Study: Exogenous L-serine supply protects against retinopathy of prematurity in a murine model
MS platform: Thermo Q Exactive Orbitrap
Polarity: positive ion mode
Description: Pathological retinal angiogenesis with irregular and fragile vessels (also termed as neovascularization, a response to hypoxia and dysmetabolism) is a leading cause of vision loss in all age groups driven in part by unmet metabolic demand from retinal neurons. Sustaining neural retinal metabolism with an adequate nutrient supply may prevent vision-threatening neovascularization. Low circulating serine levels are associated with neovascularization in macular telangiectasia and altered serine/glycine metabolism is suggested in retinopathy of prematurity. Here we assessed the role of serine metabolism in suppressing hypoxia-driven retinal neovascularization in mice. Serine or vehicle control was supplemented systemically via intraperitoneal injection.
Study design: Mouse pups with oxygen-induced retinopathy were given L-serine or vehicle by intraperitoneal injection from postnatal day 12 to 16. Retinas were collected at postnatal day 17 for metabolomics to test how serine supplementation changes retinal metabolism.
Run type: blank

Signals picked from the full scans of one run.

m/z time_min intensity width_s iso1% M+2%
144.9509 29.01 1.0e4 8 - -
124.1120 29.01 6.1e3 35 - -
136.0754 29.06 6.3e3 16 - -
74.1084 29.10 1.6e4 67 - -
74.0853 29.15 1.5e4 45 - -
103.9555 29.20 5.2e4 40 - -
391.9595 29.20 7.1e3 49 - -
86.0843 29.20 7.0e3 7 - -
78.3671 29.26 6.6e3 60 - -
134.0125 29.29 6.5e3 26 - -
233.0624 29.36 6.8e3 37 - -
122.0079 29.40 6.2e3 25 - -
359.2391 29.43 6.3e3 16 - -
167.0366 29.49 6.8e3 19 - -
145.0142 29.52 9.9e3 18 - -
317.9774 29.52 8.0e3 45 - -
213.1261 29.52 6.5e3 79 - -
74.1087 29.61 1.5e4 27 - -
122.0079 29.61 7.0e3 26 - -
103.9554 29.70 4.5e4 7 - -
156.1491 29.70 6.2e3 19 - -
236.8966 29.72 7.3e3 26 - -
115.0866 29.74 6.1e3 29 - -
279.9019 29.79 6.1e3 27 - -
103.9555 29.81 4.6e4 5 - -
